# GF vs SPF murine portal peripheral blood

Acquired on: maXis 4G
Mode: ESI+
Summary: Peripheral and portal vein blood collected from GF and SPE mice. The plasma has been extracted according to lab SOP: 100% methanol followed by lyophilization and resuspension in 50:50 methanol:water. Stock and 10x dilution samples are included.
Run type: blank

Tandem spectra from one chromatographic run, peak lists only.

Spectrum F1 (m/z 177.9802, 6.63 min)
+++, 15-50%: [84.0941; 86.9828; 95.0253; 112.0285; 113.9669; 116.9747; 132.0038; 137.0287; 137.9250; 147.0814; 148.0418; 150.0172; 154.9589; 162.1363; 163.1297]
++++, 50-100%: [131.0014; 149.0177; 164.9863]

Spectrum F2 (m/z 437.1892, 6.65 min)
++, 4-15%: [166.9845; 237.1650; 259.0335; 266.0753; 267.0765; 305.1032; 308.1140; 311.1365; 325.1302; 327.1356; 359.1338; 391.1626; 396.1634; 412.1730; 415.1744; 432.1739]
+++, 15-50%: [307.1154]
++++, 50-100%: [414.1720]

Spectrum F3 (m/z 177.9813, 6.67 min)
++, 4-15%: [100.9921; 106.0361; 109.0666; 129.0693; 129.9687; 135.9265; 156.0862; 161.0582; 164.9859; 167.0684; 175.9821; 176.0325]
+++, 15-50%: [116.9675; 131.0043; 150.0219; 159.0493; 167.0236]
++++, 50-100%: [149.0186]

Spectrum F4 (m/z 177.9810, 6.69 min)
++, 4-15%: [95.0556; 104.9850; 116.9581; 119.0028; 127.0305; 128.0602; 128.9644; 133.0616; 135.0574; 153.9418; 162.9960; 163.9604; 166.0936]
+++, 15-50%: [131.0008; 164.9882; 165.9860; 167.0228]
++++, 50-100%: [149.0218]

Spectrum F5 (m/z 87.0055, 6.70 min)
+++, 15-50%: [77.0014; 78.0001; 82.9830; 83.0039; 84.0174]
++++, 50-100%: [87.0056]

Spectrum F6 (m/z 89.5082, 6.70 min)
+, 0-4%: [79.0000; 82.9978; 86.0069; 88.0061]
+++, 15-50%: [78.0005]
++++, 50-100%: [87.0052]

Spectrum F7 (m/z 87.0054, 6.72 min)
++, 4-15%: [75.0100; 79.9419]
+++, 15-50%: [77.0032; 77.9995; 82.9974]
++++, 50-100%: [87.0062]

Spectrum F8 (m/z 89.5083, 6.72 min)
+, 0-4%: [81.9388; 82.9981; 88.0066]
++, 4-15%: [86.0070]
+++, 15-50%: [78.0003]
++++, 50-100%: [87.0053]

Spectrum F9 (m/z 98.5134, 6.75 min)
+, 0-4%: [75.0070; 79.0018; 86.9515; 88.0052; 88.0254; 90.9464; 95.0129; 95.9714; 96.0486; 96.1137]
++, 4-15%: [82.9979; 86.0085; 97.0123]
+++, 15-50%: [78.0004]
++++, 50-100%: [87.0056; 96.0112]

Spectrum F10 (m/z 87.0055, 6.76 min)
++, 4-15%: [75.0089; 77.0028; 82.0018; 84.0169]
++++, 50-100%: [87.0059]

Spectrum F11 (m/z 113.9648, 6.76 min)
+, 0-4%: [81.9967; 87.0071; 97.9704; 99.0107; 101.0118; 102.0080; 104.8497; 108.9573; 109.0120; 111.9710; 111.9866]
++, 4-15%: [82.9948; 91.0025; 92.0016; 100.0095; 100.9445]
+++, 15-50%: [90.9488]
++++, 50-100%: [113.9647]

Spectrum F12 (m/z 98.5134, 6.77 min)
+, 0-4%: [77.0022; 78.9995; 80.0131; 82.9984; 86.0088; 86.8944; 88.9549; 94.8796; 95.0081]
++, 4-15%: [88.0054; 97.0106]
+++, 15-50%: [78.0004]
++++, 50-100%: [87.0055; 96.0109]

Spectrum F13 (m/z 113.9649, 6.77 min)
+, 0-4%: [82.9950; 87.0068; 88.9529; 89.9632; 91.0309; 91.9520; 95.9762; 97.9712; 101.0096; 103.0128; 111.9681]
++, 4-15%: [91.0013; 92.0023; 100.0066; 100.9449; 108.9594]
+++, 15-50%: [90.9482]
++++, 50-100%: [113.9653]

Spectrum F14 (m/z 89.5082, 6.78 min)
+, 0-4%: [77.0032; 82.9981; 88.0059]
++, 4-15%: [86.0082]
+++, 15-50%: [78.0004]
++++, 50-100%: [87.0054]

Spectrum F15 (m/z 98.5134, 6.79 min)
+, 0-4%: [77.0014; 80.9342; 87.9264; 88.0550; 90.9498]
++, 4-15%: [78.0002; 82.9975; 86.0091; 88.0056; 97.0110]
++++, 50-100%: [87.0056; 96.0108]

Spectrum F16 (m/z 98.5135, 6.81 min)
+, 0-4%: [79.0186; 82.9992; 86.0081; 88.0264; 89.0039; 90.9486]
++, 4-15%: [95.0138; 97.0118]
+++, 15-50%: [78.0004]
++++, 50-100%: [87.0055; 96.0108]

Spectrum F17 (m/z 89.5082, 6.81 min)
+, 0-4%: [86.0082; 88.0047]
++, 4-15%: [82.9978]
+++, 15-50%: [78.0002]
++++, 50-100%: [87.0055]

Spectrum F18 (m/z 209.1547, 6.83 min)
+, 0-4%: [97.0996; 127.1192; 143.9948; 149.0153; 166.0463; 168.0774; 168.9712; 184.9790]
++, 4-15%: [84.9611; 103.0864; 125.9860; 150.9377; 164.9820; 166.9500; 168.9478; 179.1077; 193.1208]
++++, 50-100%: [209.1549]

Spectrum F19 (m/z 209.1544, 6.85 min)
+, 0-4%: [95.0198; 98.9770; 111.0455; 132.9707; 168.1858; 172.0506; 182.9495]
++, 4-15%: [125.9864; 143.9983; 150.0967; 150.9345; 151.0769; 153.0916; 168.9496; 186.9714; 193.0022; 194.1281]
++++, 50-100%: [209.1544]

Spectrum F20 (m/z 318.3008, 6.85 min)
++, 4-15%: [81.0727; 97.9735; 162.8422; 198.0646; 209.9798; 213.0036; 244.8820; 245.0513; 252.8493; 262.0197; 287.2117; 293.0193; 294.9362; 295.0132; 295.8777]
+++, 15-50%: [256.2619; 272.8568]
++++, 50-100%: [318.2990]

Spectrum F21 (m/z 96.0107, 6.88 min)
+++, 15-50%: [77.0027; 77.9999; 87.0054; 88.9781; 93.0203]
++++, 50-100%: [93.0009]

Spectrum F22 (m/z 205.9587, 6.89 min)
+++, 15-50%: [113.9659; 116.9636; 120.0134; 123.0378; 146.9774; 147.9777; 165.9586; 175.0303; 178.9637; 180.0363; 180.0974; 185.0141; 186.1125; 196.9967; 198.1475]
++++, 50-100%: [164.9860; 195.1160; 204.1205]

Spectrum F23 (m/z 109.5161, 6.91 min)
+, 0-4%: [77.0031; 88.0065; 95.0126; 97.0076; 99.9506]
++, 4-15%: [82.9979; 86.0076; 99.0138; 105.0165]
+++, 15-50%: [78.0004]
++++, 50-100%: [87.0055; 96.0103]

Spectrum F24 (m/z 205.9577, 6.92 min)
++, 4-15%: [84.9601; 97.0727; 116.0280; 125.9886; 131.9738; 132.9652; 136.0347; 162.0094; 166.0498; 171.0160; 181.9743; 184.9473; 193.1136; 197.0522; 204.0355]
+++, 15-50%: [150.9766; 193.0891]
++++, 50-100%: [164.9858]

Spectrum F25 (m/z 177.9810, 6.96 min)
+++, 15-50%: [86.9825; 89.9423; 93.0106; 112.0298; 114.9581; 116.9639; 119.0499; 123.0827; 136.9567; 137.0985; 145.0701; 154.9819; 158.0625; 164.0117; 167.0282]
++++, 50-100%: [131.0037; 149.0114; 164.9823]

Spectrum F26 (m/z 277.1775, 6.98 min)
++, 4-15%: [104.0203; 116.9112; 150.9136; 164.9847; 166.9888; 187.0265; 190.9996; 192.1075; 205.0137; 223.9458; 229.0948; 234.9869; 236.0873; 245.1623; 254.8452; 254.9220]
+++, 15-50%: [275.2798]
++++, 50-100%: [277.1812]

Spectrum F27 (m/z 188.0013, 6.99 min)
++, 4-15%: [99.0849; 119.9750; 120.9645; 131.9741; 145.9605; 157.9955; 165.9908; 167.9656; 169.0215; 169.0666; 178.9686; 182.9941]
+++, 15-50%: [116.9652; 134.9733; 146.9720; 163.9418; 188.0034]
++++, 50-100%: [164.9860]

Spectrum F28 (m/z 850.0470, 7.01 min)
++, 4-15%: [133.0873; 174.9432; 185.0295; 210.9697; 336.9857; 357.8163; 395.0647; 485.7547; 569.6607; 576.3690; 585.5189; 587.6547; 602.0286; 696.3978; 738.0504; 767.0078]
+++, 15-50%: [809.0018]
++++, 50-100%: [807.9992]

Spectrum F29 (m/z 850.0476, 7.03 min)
++, 4-15%: [97.0662; 189.0216; 201.0332; 268.8765; 444.8996; 563.9649; 601.6713; 616.7225; 694.3769; 724.2757; 754.9355; 768.4695; 772.8802; 807.8252; 807.9044]
+++, 15-50%: [809.0118; 850.0524]
++++, 50-100%: [807.9999]

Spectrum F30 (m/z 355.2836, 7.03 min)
++, 4-15%: [83.0383; 119.0885; 129.0542; 142.1198; 147.1167; 152.9320; 163.0879; 165.1365; 184.9431; 217.1929; 231.0328; 267.1360; 313.0832; 349.1300; 353.1619; 353.3257]
+++, 15-50%: [175.0087]
++++, 50-100%: [355.2818]

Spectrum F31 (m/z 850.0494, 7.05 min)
++, 4-15%: [164.9863; 182.9686; 227.0429; 230.0816; 232.9248; 258.9864; 264.8749; 319.9330; 510.9508; 588.8898; 603.9998; 655.8949; 662.7036; 674.3013]
+++, 15-50%: [347.9411; 809.0037; 850.0460]
++++, 50-100%: [808.0001]

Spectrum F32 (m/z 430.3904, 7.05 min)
++, 4-15%: [97.1039; 99.9893; 178.9486; 195.0053; 197.0094; 209.8450; 239.0713; 255.8898; 259.0135; 321.9791; 331.9595; 340.0111; 341.1704; 387.2179; 413.2693]
+++, 15-50%: [199.0717; 312.3064]
++++, 50-100%: [311.2937]

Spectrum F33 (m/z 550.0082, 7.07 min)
++, 4-15%: [113.9642; 133.9691; 153.9880; 177.1170; 228.0151; 298.3404; 321.9220; 360.9218; 446.8261; 467.0232; 493.9945; 523.2481; 525.9790; 536.9845]
+++, 15-50%: [115.9576; 527.4899; 538.4944]
++++, 50-100%: [526.9917]

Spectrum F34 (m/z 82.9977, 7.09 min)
++++, 50-100%: [77.0025; 78.0008; 80.5170]

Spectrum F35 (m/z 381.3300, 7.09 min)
++, 4-15%: [84.9619; 113.9654; 115.9578; 123.0435; 133.9651; 141.0925; 179.1033; 251.1276; 277.0442; 284.1909; 289.9872; 305.9592; 307.1052; 315.9860; 333.1683; 346.9827; 363.3177]
++++, 50-100%: [381.3301]

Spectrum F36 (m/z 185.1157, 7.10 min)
+++, 15-50%: [97.9706; 98.9726; 113.9652; 114.9593; 117.9803; 131.9742; 132.9755; 140.9957; 141.9606; 146.9761; 159.9661; 161.9717; 163.1177; 163.9639; 179.9846]
++++, 50-100%: [142.9629; 160.9725; 185.1155]

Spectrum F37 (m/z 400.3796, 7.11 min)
++, 4-15%: [164.9896; 207.0090; 331.2116; 342.8973; 346.9875; 375.1533; 377.1635; 397.9644]
+++, 15-50%: [115.9603; 133.9696; 172.9950; 312.2914; 356.9959; 366.9930; 377.0026; 378.0049]
++++, 50-100%: [311.2930; 400.3761]

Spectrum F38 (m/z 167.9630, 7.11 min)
++, 4-15%: [81.0716; 86.9575; 95.9700; 109.0685; 111.0777; 122.0726; 123.0834; 123.1218; 126.9720; 128.0799; 144.0325; 145.9914; 164.9864]
+++, 15-50%: [105.9625; 125.9909; 143.9999; 162.0083]
++++, 50-100%: [84.9606]

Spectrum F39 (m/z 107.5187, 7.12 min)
++, 4-15%: [77.9983; 79.0525; 79.9440; 80.9402; 82.9900; 84.0162; 90.9068; 91.0244; 94.0243; 99.9468; 102.0255; 104.0159]
+++, 15-50%: [77.0014; 96.0114]
++++, 50-100%: [86.0075; 87.0049; 93.0223; 95.0125]

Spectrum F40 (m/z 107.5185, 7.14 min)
++, 4-15%: [79.9435; 80.9412; 82.9969; 89.9663; 104.0214]
+++, 15-50%: [75.0113; 77.0039; 78.0002; 87.0063; 88.9334; 90.9054; 95.0148; 97.9532; 105.0295]
++++, 50-100%: [86.0073; 93.0229; 96.0099]

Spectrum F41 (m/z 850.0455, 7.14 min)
++, 4-15%: [181.0146; 185.9114; 187.0126; 196.0020; 206.8853; 227.9265; 272.9975; 277.2140; 296.3250; 299.9318; 447.4904; 527.7316; 635.9717; 809.0092; 828.0396]
+++, 15-50%: [810.0003; 850.0353]
++++, 50-100%: [808.0072]

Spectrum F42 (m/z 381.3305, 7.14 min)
++, 4-15%: [130.9977; 139.0089; 166.9764; 177.0089; 190.9878; 256.0965; 266.9049; 279.8467; 295.8991; 298.8770; 331.3078; 336.9678; 352.9463; 356.9893; 360.8900]
+++, 15-50%: [133.9714; 363.3130]
++++, 50-100%: [381.3280]

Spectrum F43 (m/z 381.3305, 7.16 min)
++, 4-15%: [127.0323; 131.0042; 133.9728; 142.0498; 146.9756; 147.1165; 164.9858; 187.1355; 234.0218; 234.9980; 273.0862; 285.0513; 318.2654; 333.1790; 360.8522; 379.1967]
+++, 15-50%: [115.9614]
++++, 50-100%: [381.3293]

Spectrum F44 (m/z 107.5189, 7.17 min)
++, 4-15%: [75.0107; 81.9984; 86.9752; 88.0345; 88.9089; 88.9322; 89.9404; 98.9476; 104.0184]
+++, 15-50%: [89.0625; 95.0116; 97.9587; 105.0158]
++++, 50-100%: [84.0173; 86.0079; 87.0064; 93.0208; 96.0105]

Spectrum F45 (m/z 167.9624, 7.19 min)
++, 4-15%: [82.9837; 109.0601; 119.8578; 123.0790; 123.9747; 125.9883; 129.0538; 129.9299; 137.0622; 144.9531; 150.9358; 151.0387; 157.0662; 157.9735; 162.0101; 163.0302]
+++, 15-50%: [143.9978]
++++, 50-100%: [84.9611]

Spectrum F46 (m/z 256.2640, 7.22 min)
++, 4-15%: [88.0783; 95.0869; 102.0913; 117.9607; 123.0833; 123.1163; 133.1028; 142.0049; 164.9846; 173.1252; 178.9991; 179.1057; 218.9961; 228.8658; 234.9357; 236.0824; 239.1003]
++++, 50-100%: [256.2628]

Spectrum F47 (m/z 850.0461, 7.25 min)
++, 4-15%: [123.0875; 158.9513; 184.8980; 231.0367; 403.0295; 406.2997; 427.0237; 436.9221; 460.2677; 554.0417; 622.0447; 623.0721; 635.9512; 677.9404; 769.0509; 809.0099]
+++, 15-50%: [850.0441]
++++, 50-100%: [807.9972]

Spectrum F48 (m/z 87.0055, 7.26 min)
++, 4-15%: [74.9982; 77.9997]
+++, 15-50%: [84.0157]
++++, 50-100%: [87.0056]

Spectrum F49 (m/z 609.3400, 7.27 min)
+, 0-4%: [134.9668; 152.9323; 198.1218; 209.7576; 282.1679; 285.9631; 311.1939; 314.0251; 322.1308; 327.0045; 338.0242; 449.7603; 454.1109; 541.0986; 541.3878]
++, 4-15%: [293.0980; 446.3306]
++++, 50-100%: [609.3385]

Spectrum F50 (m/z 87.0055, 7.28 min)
++, 4-15%: [82.9828]
+++, 15-50%: [75.0108; 80.9335]
++++, 50-100%: [87.0053]

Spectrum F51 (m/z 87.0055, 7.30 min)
++, 4-15%: [78.0004; 82.9790]
+++, 15-50%: [77.0034; 80.0130; 84.0153]
++++, 50-100%: [87.0060]

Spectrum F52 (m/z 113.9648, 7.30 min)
+, 0-4%: [79.0095; 81.9968; 82.9951; 86.0113; 86.0630; 90.0024; 92.0455; 99.0043; 102.0117; 103.0122; 108.9593]
++, 4-15%: [91.0020; 92.0009; 100.0076; 100.9449; 101.0073]
+++, 15-50%: [90.9492]
++++, 50-100%: [113.9649]

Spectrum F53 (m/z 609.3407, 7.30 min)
+, 0-4%: [102.0676; 114.9670; 115.9599; 137.0652; 151.0123; 177.1273; 191.8486; 206.9047; 215.0878; 420.8232; 454.3554; 480.3405; 502.9697; 524.1018; 540.9613; 553.4187; 586.0792]
++++, 50-100%: [609.3391]

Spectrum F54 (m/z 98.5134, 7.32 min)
+, 0-4%: [82.9967; 86.0081; 88.0065; 89.9646; 90.9483; 95.0135]
++, 4-15%: [78.0008; 97.0123]
++++, 50-100%: [87.0054; 96.0108]

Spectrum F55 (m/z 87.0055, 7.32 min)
++, 4-15%: [77.9993; 82.9850]
+++, 15-50%: [77.0026]
++++, 50-100%: [87.0056]

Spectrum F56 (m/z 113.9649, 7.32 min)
+, 0-4%: [75.0115; 83.0021; 83.0614; 86.9933; 89.0091; 90.0053; 92.9994; 95.9674; 97.9691; 99.9806; 100.0070; 101.0063]
++, 4-15%: [81.9967; 91.0026; 100.9441; 108.9584]
+++, 15-50%: [90.9491]
++++, 50-100%: [113.9648]

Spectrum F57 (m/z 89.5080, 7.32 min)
+, 0-4%: [77.0026; 82.9980; 88.0065]
++, 4-15%: [86.0077]
+++, 15-50%: [78.0000]
++++, 50-100%: [87.0056]

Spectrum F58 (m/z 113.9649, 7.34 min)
+, 0-4%: [88.0233; 89.9647; 91.9497; 91.9996; 92.9993; 93.9819; 99.0105; 100.0315; 101.0056; 102.0075; 104.8826; 110.0174]
++, 4-15%: [91.0024; 100.0061; 100.9445; 108.9604]
+++, 15-50%: [90.9487]
++++, 50-100%: [113.9652]

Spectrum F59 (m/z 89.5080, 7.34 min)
+, 0-4%: [81.9375; 88.0059]
++, 4-15%: [82.9981; 86.0082]
+++, 15-50%: [78.0003]
++++, 50-100%: [87.0056]

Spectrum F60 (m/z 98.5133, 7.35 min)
+, 0-4%: [77.0025; 86.0078; 88.0051; 90.0087; 90.9499; 95.0153]
++, 4-15%: [77.9998; 82.9982; 97.0115]
++++, 50-100%: [87.0053; 96.0105]
